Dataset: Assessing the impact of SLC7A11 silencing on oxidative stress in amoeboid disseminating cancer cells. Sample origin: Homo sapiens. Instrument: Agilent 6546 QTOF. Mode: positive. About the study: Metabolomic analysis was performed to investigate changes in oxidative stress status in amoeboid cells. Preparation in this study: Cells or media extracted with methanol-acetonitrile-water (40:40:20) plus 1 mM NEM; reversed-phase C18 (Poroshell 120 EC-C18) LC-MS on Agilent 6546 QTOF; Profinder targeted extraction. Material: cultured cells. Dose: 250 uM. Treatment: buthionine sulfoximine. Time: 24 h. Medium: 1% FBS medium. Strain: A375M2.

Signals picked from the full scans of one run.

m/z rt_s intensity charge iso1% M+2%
265.114 547 4.3e4 1 14 -
349.182 549 6.6e5 1 14 3
327.200 549 5.4e4 1 15 -
578.363 551 1.1e5 1 36 7
196.907 551 9.9e4 1 2 -
599.387 551 4.1e4 1 39 -
158.960 552 7.4e4 - - -
176.970 554 6.5e4 - - -
212.088 555 1.6e6 1 9 1
249.156 555 8.0e4 1 15 -
214.917 556 1.4e5 - - -
236.899 556 4.0e4 - - -
590.363 556 3.4e4 1 30 -
433.202 557 4.8e4 1 29 7
118.920 558 6.6e4 - - -
441.786 558 4.8e4 2 55 -
135.067 562 1.7e5 1 10 -
165.054 562 6.8e4 - - -
123.043 562 4.2e4 - - -
107.048 562 4.1e4 - - -
261.122 563 6.9e5 1 15 2
307.127 563 3.6e5 1 18 -
329.109 563 8.5e4 1 17 -
599.387 564 5.9e4 1 33 8
388.253 564 5.8e4 1 20 -
371.226 564 4.2e4 - - -
393.208 565 6.8e5 1 19 3
409.181 565 5.0e4 1 20 12
221.112 567 1.7e5 - - -
237.090 567 8.6e4 - - -
182.012 567 7.0e4 - - -
343.986 567 4.5e4 1 9 -
325.069 568 7.7e5 1 15 3
220.934 568 9.2e4 - - -
309.103 568 6.8e4 - - -
120.989 568 5.1e4 - - -
281.079 568 3.9e4 1 14 -
341.997 568 3.7e4 1 26 -
365.968 568 3.5e4 - - -
126.054 569 4.6e6 1 7 1
166.047 569 1.9e6 1 7 1
188.029 569 8.3e5 1 8 1
144.065 569 3.7e5 1 8 1
353.068 569 2.6e5 1 16 2
518.107 569 1.6e5 1 23 5
683.147 569 1.1e5 1 29 6
316.210 569 8.8e4 1 17 -
501.032 569 4.7e4 1 19 5
848.186 569 4.4e4 1 36 11
204.002 569 3.4e4 1 9 10
309.092 570 2.8e5 1 27 18
357.975 570 1.6e5 1 9 3
468.127 570 9.6e4 1 24 5
222.114 570 4.2e4 - - -
100.010 570 4.0e4 - - -
138.022 571 1.6e5 1 7 -
379.956 571 6.8e4 - - -
188.037 571 5.0e4 1 14 -
331.074 571 3.8e4 - - -
477.228 572 1.1e5 1 24 7
347.051 572 3.9e4 1 19 -
407.187 573 3.6e4 1 20 -
261.122 577 8.8e5 1 16 2
307.127 577 3.4e5 1 18 3
135.067 577 2.2e5 1 9 -
165.054 577 5.0e4 - - -
107.048 577 4.9e4 - - -
123.043 577 3.7e4 - - -
437.234 578 6.9e5 1 19 4
329.109 578 5.3e5 1 17 2
432.278 578 1.2e5 1 20 4
130.158 578 5.8e4 1 12 -
415.252 578 3.6e4 1 20 -
370.156 578 3.5e4 1 23 -
265.190 580 6.7e4 1 18 -
348.157 581 2.1e6 1 19 5
227.102 581 4.8e5 1 12 74
169.096 581 1.2e5 1 10 -
122.063 581 6.6e4 1 9 -
199.070 581 4.6e4 1 10 23
275.068 581 4.2e4 1 15 6
126.061 581 3.7e4 - - -
197.128 582 2.7e6 1 12 1
265.115 582 2.8e5 1 15 2
243.133 582 2.3e5 1 15 2
370.139 582 2.0e5 1 20 6
362.240 582 1.3e5 1 22 3
199.107 582 8.6e4 1 16 -
113.023 582 7.5e4 1 8 -
287.096 582 4.5e4 1 14 -
181.096 583 8.0e5 1 10 1
558.184 583 3.3e5 1 28 9
275.105 583 2.2e5 1 13 7
580.165 583 9.6e4 1 29 9
272.184 583 4.8e4 1 17 -
133.031 583 4.8e4 - - -
611.482 583 4.4e4 1 38 11
521.254 584 1.9e5 1 25 7
311.156 584 4.8e4 1 16 -
699.403 587 6.7e4 1 42 10
